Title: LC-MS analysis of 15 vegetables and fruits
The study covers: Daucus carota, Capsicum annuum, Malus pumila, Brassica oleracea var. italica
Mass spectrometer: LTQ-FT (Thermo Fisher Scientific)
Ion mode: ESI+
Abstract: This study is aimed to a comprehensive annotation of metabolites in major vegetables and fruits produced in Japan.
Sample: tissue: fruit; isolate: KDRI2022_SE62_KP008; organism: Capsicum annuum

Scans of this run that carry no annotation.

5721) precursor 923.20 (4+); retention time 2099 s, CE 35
**STRONG [> 40 %]** 1175.89 1132.89 829.42 948.51 909.58 1065.13
**MEDIUM [10–40 %]** 1372.65 1088.74 1182.29 1124.17 1422.16 480.21 949.22 1138.81 1183.43 881.88 415.41 830.43

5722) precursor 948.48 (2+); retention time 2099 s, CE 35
**STRONG [> 40 %]** 1424.64 713.32 1425.63 814.43
**MEDIUM [10–40 %]** 714.36 1028.46 1183.40 1426.65 815.41 454.21 472.13 1165.43 1184.44 1082.38 1064.37 545.38 1029.47 1166.38

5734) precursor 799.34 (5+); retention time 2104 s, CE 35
**STRONG [> 40 %]** 787.37 967.26 785.45 958.47 790.42 789.33 788.70
**MEDIUM [10–40 %]** 962.81 963.44 783.48 781.77 786.73 953.59 949.43 971.65 962.21 951.94 941.74

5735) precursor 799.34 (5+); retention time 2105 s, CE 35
**STRONG [> 40 %]** 787.48 788.89 967.41 958.16 786.79 962.89 785.53 790.61
**MEDIUM [10–40 %]** 962.14 966.36 971.40 959.07 783.61 974.49 953.22 970.41 948.67 969.51

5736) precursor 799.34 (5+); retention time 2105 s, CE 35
**STRONG [> 40 %]** 787.10 967.26 788.88 958.00
**MEDIUM [10–40 %]** 963.13 962.38 971.07 952.00 973.91 783.71 785.65 958.74 954.05 960.01 790.93 956.90 966.29 785.05

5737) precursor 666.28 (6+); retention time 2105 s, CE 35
**STRONG [> 40 %]** 656.36 777.21 774.00 771.49 770.18
**MEDIUM [10–40 %]** 779.50 768.38 765.24 654.65 651.67 764.29 780.31 773.39 766.12 750.84 934.27 776.06 775.05

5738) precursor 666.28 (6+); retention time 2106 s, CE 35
**STRONG [> 40 %]** 656.13 773.60 777.09 771.08 654.49 774.27 768.11 779.00 762.63
**MEDIUM [10–40 %]** 764.78 651.92 766.86 765.89 771.91 769.89 779.79 777.95 761.67

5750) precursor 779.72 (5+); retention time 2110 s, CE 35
**STRONG [> 40 %]** 893.17 893.91 889.07 823.84 934.41
**MEDIUM [10–40 %]** 933.80 929.94 942.69 946.40 938.80 852.41 819.34 931.72 919.33 882.31 947.12 898.13
**WEAK [≤ 10 %]** 884.06

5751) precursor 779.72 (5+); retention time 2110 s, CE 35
**STRONG [> 40 %]** 893.74 893.07 823.88 888.73 934.03
**MEDIUM [10–40 %]** 889.51 946.64 934.69 942.71 852.84 938.08 819.22 919.57 938.92 929.44
**WEAK [≤ 10 %]** 299.14 930.14 884.16

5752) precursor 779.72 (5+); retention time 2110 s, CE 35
**STRONG [> 40 %]** 893.34
**MEDIUM [10–40 %]** 888.95 823.93 934.13 929.66 946.49 942.15 852.77
**WEAK [≤ 10 %]** 767.57 819.16 299.24 938.30 918.79 942.99 931.52 927.35 1141.73 881.81

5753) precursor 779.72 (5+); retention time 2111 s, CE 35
**STRONG [> 40 %]** 893.71 893.11 888.90
**MEDIUM [10–40 %]** 823.97 933.85 934.60 919.08 943.21 938.09 884.44 946.51 823.35 930.03
**WEAK [≤ 10 %]** 889.81 852.95 1141.91 929.31 882.26

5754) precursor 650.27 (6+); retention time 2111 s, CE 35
**STRONG [> 40 %]** 715.00
**MEDIUM [10–40 %]** 747.58 757.48 711.41
**WEAK [≤ 10 %]** 744.00 823.91 753.82 299.13 864.87 638.27 754.60 761.18 682.35 689.89 751.79 752.45 850.04 878.72

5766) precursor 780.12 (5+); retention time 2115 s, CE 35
**STRONG [> 40 %]** 893.31
**MEDIUM [10–40 %]** 934.06 823.79 894.02 888.66 852.65 942.18 938.93 929.90 889.43 947.13 946.44
**WEAK [≤ 10 %]** 938.18 1142.36 767.80 882.16 943.05 918.95

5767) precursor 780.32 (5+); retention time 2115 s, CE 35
**STRONG [> 40 %]** 893.55
**MEDIUM [10–40 %]** 934.00 824.14 888.65 823.52 889.38 942.84 929.44 946.60
**WEAK [≤ 10 %]** 1142.41 878.56 938.02 934.72 919.08 299.14 897.11 931.60 852.31

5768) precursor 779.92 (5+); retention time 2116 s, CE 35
**STRONG [> 40 %]** 893.33
**MEDIUM [10–40 %]** 823.75 933.99 888.83 946.51
**WEAK [≤ 10 %]** 942.88 852.41 929.80 884.21 897.33 938.71 819.31 937.85 1142.31 881.72 941.95 299.17 931.17

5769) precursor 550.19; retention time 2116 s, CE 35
**STRONG [> 40 %]** 532.17
**WEAK [≤ 10 %]** 514.27

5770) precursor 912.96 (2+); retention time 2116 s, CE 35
**STRONG [> 40 %]** 826.92
**MEDIUM [10–40 %]** 941.48 1042.49 839.42 773.42 1256.51 884.25 1052.41
**WEAK [≤ 10 %]** 830.34 783.32 866.36 753.35 765.30 1450.56 895.14 1355.63 794.67 512.25

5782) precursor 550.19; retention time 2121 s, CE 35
**STRONG [> 40 %]** 532.20
**WEAK [≤ 10 %]** 514.20 454.24

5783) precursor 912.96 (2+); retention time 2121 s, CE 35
**STRONG [> 40 %]** 827.15
**MEDIUM [10–40 %]** 839.61 941.43 1042.46 830.51
**WEAK [≤ 10 %]** 773.41 1256.54 783.30 1052.42 866.31 942.50 884.37 1043.53 753.78 765.36 818.14 1355.51 895.31

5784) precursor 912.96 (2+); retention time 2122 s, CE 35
**STRONG [> 40 %]** 826.92
**MEDIUM [10–40 %]** 941.47 839.47 1042.57 773.51
**WEAK [≤ 10 %]** 1052.36 884.34 1256.50 866.32 753.41 830.38 817.81 783.33 1355.61 1141.61 1450.52 765.31 1484.49

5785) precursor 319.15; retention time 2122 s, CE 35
**STRONG [> 40 %]** 277.11 284.08
**MEDIUM [10–40 %]** 302.05 301.11
**WEAK [≤ 10 %]** 259.17

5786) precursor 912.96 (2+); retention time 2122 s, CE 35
**STRONG [> 40 %]** 827.17
**MEDIUM [10–40 %]** 839.69 941.43 828.01 1042.52 773.41
**WEAK [≤ 10 %]** 830.70 942.46 1256.60 1043.46 884.38 1052.35 783.31 866.28 1053.47 1257.56 753.61 765.27

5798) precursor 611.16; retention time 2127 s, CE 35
**STRONG [> 40 %]** 593.14
**MEDIUM [10–40 %]** 473.16 575.13 545.19 491.18 527.20
**WEAK [≤ 10 %]** 557.12 539.20 515.27 497.19

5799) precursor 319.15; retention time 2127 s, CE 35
**STRONG [> 40 %]** 277.13 284.11
**MEDIUM [10–40 %]** 301.19 302.15
**WEAK [≤ 10 %]** 259.10

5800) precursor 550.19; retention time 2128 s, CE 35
**STRONG [> 40 %]** 532.18
**WEAK [≤ 10 %]** 514.25

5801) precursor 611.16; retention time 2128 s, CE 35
**STRONG [> 40 %]** 594.14
**MEDIUM [10–40 %]** 474.13 576.14 593.36 546.10 528.14 492.24 473.13
**WEAK [≤ 10 %]** 558.20 540.08 575.32 516.17 545.34 491.21 498.30

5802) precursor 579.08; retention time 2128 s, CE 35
**STRONG [> 40 %]** 498.98 481.21 560.09 480.54 401.10 561.08 330.28 543.15
**MEDIUM [10–40 %]** 542.12 549.02 449.19 520.22 569.35 321.77 203.07 406.76 498.00 566.53

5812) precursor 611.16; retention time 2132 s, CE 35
**STRONG [> 40 %]** 593.13
**MEDIUM [10–40 %]** 473.13 575.15 545.19 491.17
**WEAK [≤ 10 %]** 527.19 557.20 539.23 515.23 497.25

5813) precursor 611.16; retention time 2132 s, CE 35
**STRONG [> 40 %]** 594.12
**MEDIUM [10–40 %]** 474.12 576.22 593.35 528.21 492.10
**WEAK [≤ 10 %]** 546.25 558.04 473.17 545.61 540.23 516.12 498.13 575.26 491.11 527.13

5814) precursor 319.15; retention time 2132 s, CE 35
**STRONG [> 40 %]** 277.12 284.11
**MEDIUM [10–40 %]** 302.07 301.07
**WEAK [≤ 10 %]** 259.12

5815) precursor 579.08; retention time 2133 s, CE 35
**STRONG [> 40 %]** 498.91 481.07 561.19
**MEDIUM [10–40 %]** 560.20 401.16 569.12 448.96 566.70 563.66 473.40 531.58 432.13 457.21 515.01 553.19 482.24 497.87 540.47

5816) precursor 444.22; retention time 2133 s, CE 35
**STRONG [> 40 %]** 385.18 223.05
**MEDIUM [10–40 %]** 282.09

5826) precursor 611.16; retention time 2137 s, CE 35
**STRONG [> 40 %]** 593.09
**MEDIUM [10–40 %]** 473.12 575.13 545.07 491.22 527.13
**WEAK [≤ 10 %]** 557.19 539.22 515.11 497.24

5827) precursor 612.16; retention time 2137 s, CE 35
**STRONG [> 40 %]** 594.15
**MEDIUM [10–40 %]** 474.19 576.13 492.17 546.11 528.25
**WEAK [≤ 10 %]** 593.26 473.07 540.18 558.11 516.22 498.18 545.36 491.06 527.26

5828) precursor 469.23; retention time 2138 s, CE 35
**STRONG [> 40 %]** 433.30 307.25 374.15 265.21 290.17 177.05 452.33 373.21 332.18 434.25
**MEDIUM [10–40 %]** 349.22 367.18 397.28 331.19 451.19 248.06 247.11 291.17

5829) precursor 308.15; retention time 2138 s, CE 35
**STRONG [> 40 %]** 139.96
**MEDIUM [10–40 %]** 121.98
**WEAK [≤ 10 %]** 150.95 290.09 90.91

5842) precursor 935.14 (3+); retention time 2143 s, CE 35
**STRONG [> 40 %]** 878.01
**MEDIUM [10–40 %]** 1118.22 1011.21 1167.81 960.47
**WEAK [≤ 10 %]** 961.13 1060.67 1316.31 1232.19 879.38

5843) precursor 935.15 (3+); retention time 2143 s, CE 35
**STRONG [> 40 %]** 878.13
**MEDIUM [10–40 %]** 1011.28 1118.30
**WEAK [≤ 10 %]** 1167.82 960.47 961.19 1060.81 1316.38 879.19 1232.50 1168.60

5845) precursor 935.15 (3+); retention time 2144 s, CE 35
**STRONG [> 40 %]** 877.91
**MEDIUM [10–40 %]** 1011.13 1118.01 960.52
**WEAK [≤ 10 %]** 1060.54 1167.53 1118.71 866.33 871.82 1232.24 1168.17 878.97 1316.20 783.43 884.34

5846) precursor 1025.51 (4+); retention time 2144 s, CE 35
**STRONG [> 40 %]** 990.17 1187.86
**MEDIUM [10–40 %]** 1254.62
**WEAK [≤ 10 %]** 1231.16 829.48 1318.27 991.02 953.40 1230.52 1275.08 1319.84 539.21 1043.57 985.72 1227.90 1091.11 1271.20 1275.74

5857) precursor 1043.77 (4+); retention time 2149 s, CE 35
**STRONG [> 40 %]** 990.31 1187.96
**MEDIUM [10–40 %]** 1008.03 1254.61 1319.78 1230.86 829.38 1320.45
**WEAK [≤ 10 %]** 1299.14 953.57 1341.98 1367.04 1224.74 1114.77 985.85 830.52 610.41 1270.82

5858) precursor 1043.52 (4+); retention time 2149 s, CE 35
**STRONG [> 40 %]** 990.15 1187.77
**MEDIUM [10–40 %]** 1319.86 1007.94 1254.46 1230.96 829.43
**WEAK [≤ 10 %]** 1298.93 953.45 610.21 1224.90 1341.95 1138.78 1228.10 985.60 1367.22 1366.55 1006.72

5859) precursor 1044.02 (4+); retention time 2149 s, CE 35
**STRONG [> 40 %]** 990.36 1187.97
**MEDIUM [10–40 %]** 1320.09 1008.00 1254.69 829.42 1230.79
**WEAK [≤ 10 %]** 1299.01 1231.45 1224.93 1228.00 953.59 1342.15 1114.81 610.22 1108.98 830.43 1006.94

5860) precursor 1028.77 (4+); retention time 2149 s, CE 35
**STRONG [> 40 %]** 975.78 1168.59
**MEDIUM [10–40 %]** 1300.74 993.57 1235.27 1211.66
**WEAK [≤ 10 %]** 829.39 1279.84 1095.34 938.85 1338.29 830.52 1205.56 610.33 1268.32 928.50 1208.68 956.02

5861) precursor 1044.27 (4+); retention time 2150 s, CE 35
**STRONG [> 40 %]** 990.42 1187.97
**MEDIUM [10–40 %]** 1008.19 1320.03 1188.70 1254.62 1231.28 829.44
**WEAK [≤ 10 %]** 1320.81 1299.13 1114.93 1341.97 1255.41 1367.31 610.29 1224.97 830.52 1228.00

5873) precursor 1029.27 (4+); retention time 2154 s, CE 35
**STRONG [> 40 %]** 975.78 1168.58
**MEDIUM [10–40 %]** 993.52 1300.67 1235.20 1211.56 829.45
**WEAK [≤ 10 %]** 1095.39 1205.43 1279.67 938.90 1337.84 1322.63 1208.65 976.78 1268.32 992.31 610.31

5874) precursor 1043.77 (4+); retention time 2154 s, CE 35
**STRONG [> 40 %]** 990.27 1187.88
**MEDIUM [10–40 %]** 1008.13 1320.02 1230.94 1254.54 829.37
**WEAK [≤ 10 %]** 1224.88 1342.05 953.52 1114.61 1298.65 1366.99 1006.93 830.44 610.31 1288.01 928.40

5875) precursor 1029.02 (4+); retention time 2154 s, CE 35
**STRONG [> 40 %]** 975.70 1168.48
**MEDIUM [10–40 %]** 993.42 1300.57 1235.22 1211.55 829.44
**WEAK [≤ 10 %]** 1205.54 1095.38 938.82 1337.90 1208.41 1279.52 1047.91 610.29 971.02 1324.18 1322.29

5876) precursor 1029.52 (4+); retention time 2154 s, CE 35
**STRONG [> 40 %]** 975.86 1168.69
**MEDIUM [10–40 %]** 993.58 1235.38 1211.83 1300.66
**WEAK [≤ 10 %]** 829.45 1205.89 1279.57 1322.78 939.04 1095.63 1337.73 906.89 1301.39 992.09 1251.70 1268.37

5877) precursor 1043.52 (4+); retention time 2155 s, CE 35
**STRONG [> 40 %]** 990.16 1187.82
**MEDIUM [10–40 %]** 1007.90 1319.85 1254.51 1230.78 829.39
**WEAK [≤ 10 %]** 1366.77 1298.88 610.38 1006.64 1224.78 1341.71 953.29 1114.74 991.33 1227.70 1270.95

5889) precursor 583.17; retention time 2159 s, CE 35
**STRONG [> 40 %]** 565.11 547.15
**WEAK [≤ 10 %]** 529.14 445.14 511.24 462.97

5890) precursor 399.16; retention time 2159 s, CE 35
**STRONG [> 40 %]** 237.06 163.03
**MEDIUM [10–40 %]** 130.95 389.48 201.11 219.01
**WEAK [≤ 10 %]** 160.86 204.99 380.69 148.00 390.36

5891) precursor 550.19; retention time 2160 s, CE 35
**STRONG [> 40 %]** 532.20
**WEAK [≤ 10 %]** 514.28

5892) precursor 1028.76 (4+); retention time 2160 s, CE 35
**STRONG [> 40 %]** 975.75 1168.63
**MEDIUM [10–40 %]** 993.52 1300.68 1235.33 1211.59 829.39
**WEAK [≤ 10 %]** 1208.62 976.63 1337.98 1279.36 939.02 610.28 1205.55 992.26 1095.17 1268.31 971.31

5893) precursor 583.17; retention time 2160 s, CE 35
**STRONG [> 40 %]** 565.11 547.08 566.15 548.15
**WEAK [≤ 10 %]** 530.28 475.35 529.14 445.03 539.52 512.10 476.09 470.40 572.46 450.28 498.70 462.89 446.10 464.12

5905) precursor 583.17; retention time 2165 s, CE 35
**STRONG [> 40 %]** 565.09 547.13
**WEAK [≤ 10 %]** 529.22 445.15 462.93 475.03

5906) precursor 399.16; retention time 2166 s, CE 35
**STRONG [> 40 %]** 237.05 162.98
**MEDIUM [10–40 %]** 130.97 201.10 219.00
**WEAK [≤ 10 %]** 160.97 205.09 389.90 148.01

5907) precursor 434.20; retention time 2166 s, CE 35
**STRONG [> 40 %]** 399.19 254.99
**MEDIUM [10–40 %]** 236.94 398.57 416.39
**WEAK [≤ 10 %]** 389.21 415.63 359.12 331.09 417.24 313.33 424.71 373.71

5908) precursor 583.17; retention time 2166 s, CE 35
**STRONG [> 40 %]** 566.23 548.12 565.19 547.19
**MEDIUM [10–40 %]** 530.16
**WEAK [≤ 10 %]** 529.29 295.97 445.53 451.21 554.79 546.15 572.62 520.15 457.25 499.36 446.23 570.02 548.85

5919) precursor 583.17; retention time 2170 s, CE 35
**STRONG [> 40 %]** 565.09 547.10
**WEAK [≤ 10 %]** 529.18 445.08 511.22

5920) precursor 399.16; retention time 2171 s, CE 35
**STRONG [> 40 %]** 237.08 162.92
**MEDIUM [10–40 %]** 130.93 201.08 219.00
**WEAK [≤ 10 %]** 161.01 205.07 147.96 174.94

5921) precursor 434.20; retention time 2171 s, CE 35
**STRONG [> 40 %]** 399.06
**MEDIUM [10–40 %]** 255.08 237.04 416.27 313.05
**WEAK [≤ 10 %]** 398.25 415.54 389.08 389.93 272.07 425.25 283.48 293.70 162.93 358.95 361.38

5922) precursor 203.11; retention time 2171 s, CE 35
**STRONG [> 40 %]** 156.88
**MEDIUM [10–40 %]** 112.94
**WEAK [≤ 10 %]** 128.94 126.98 113.96 173.05

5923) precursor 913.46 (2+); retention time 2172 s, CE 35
**STRONG [> 40 %]** 829.42 997.36
**MEDIUM [10–40 %]** 777.85 979.30 862.22 839.91 813.37 726.35 880.18
**WEAK [≤ 10 %]** 682.37 1549.69 928.32 898.39 704.49 1531.50 775.44 895.61 1100.55

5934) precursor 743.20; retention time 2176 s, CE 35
**STRONG [> 40 %]** 303.03 465.08
**MEDIUM [10–40 %]** 449.11 610.99 596.94 443.19 725.06 707.17 545.12 435.13
**WEAK [≤ 10 %]** 563.19 527.14 581.12 425.05 489.14 344.94 593.10 413.23

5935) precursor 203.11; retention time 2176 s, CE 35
**STRONG [> 40 %]** 156.94
**MEDIUM [10–40 %]** 112.92
**WEAK [≤ 10 %]** 129.04 113.96 126.96

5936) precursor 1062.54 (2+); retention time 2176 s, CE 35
**STRONG [> 40 %]** 1652.70 941.46 1653.76 1042.53 989.24
**MEDIUM [10–40 %]** 826.97 773.38 1256.53 1165.44 1183.40 980.22 977.63 862.70 942.55 1351.56 912.89 1355.57 1043.63

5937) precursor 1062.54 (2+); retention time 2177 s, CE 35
**STRONG [> 40 %]** 1652.70 941.52 1042.48
**MEDIUM [10–40 %]** 826.97 1256.60 988.99 773.48 1183.44 1165.38 1351.42 979.93 912.90 1355.66 977.43 454.06 1082.47
**WEAK [≤ 10 %]** 472.20 1749.59

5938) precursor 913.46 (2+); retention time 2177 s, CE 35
**STRONG [> 40 %]** 829.37 997.38
**MEDIUM [10–40 %]** 778.02 839.88 979.45 862.21
**WEAK [≤ 10 %]** 1549.64 726.37 682.39 813.30 1100.73 880.21 830.47 804.43 504.08 953.49 738.76 898.27

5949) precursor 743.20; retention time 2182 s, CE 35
**STRONG [> 40 %]** 303.14 465.06 449.06
**MEDIUM [10–40 %]** 596.98 611.16 435.20 581.06 345.17
**WEAK [≤ 10 %]** 592.90 725.15 413.19 447.17 527.13 489.16 575.15 443.25 507.21 717.32

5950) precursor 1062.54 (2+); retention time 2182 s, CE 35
**STRONG [> 40 %]** 1652.70 941.49 827.11 1042.51 989.22 1653.73
**MEDIUM [10–40 %]** 773.39 977.65 1351.51 1165.41 912.91 980.27 1256.55 1183.42 1043.50 942.52 1355.64 454.13

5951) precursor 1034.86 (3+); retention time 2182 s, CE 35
**STRONG [> 40 %]** 1316.37
**WEAK [≤ 10 %]** 1118.24 1011.17 960.51 1167.72 1402.37 877.99 978.35 1351.86 454.20 961.13 472.21 1232.26 868.43 1060.68

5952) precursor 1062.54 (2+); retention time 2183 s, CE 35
**STRONG [> 40 %]** 1652.80 941.50 1042.55
**MEDIUM [10–40 %]** 826.89 988.98 773.46 980.04 1183.47 1256.62 912.89 1165.38 1351.44 977.53 862.48 1355.58 1484.65
**WEAK [≤ 10 %]** 1082.34 868.34

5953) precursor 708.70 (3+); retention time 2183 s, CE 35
**STRONG [> 40 %]** 989.06 826.87
**MEDIUM [10–40 %]** 387.29 941.40 628.73 472.08 868.31 471.27 521.85 1351.48 773.42 827.52 875.60 659.59 1183.46 592.46 977.47 676.17
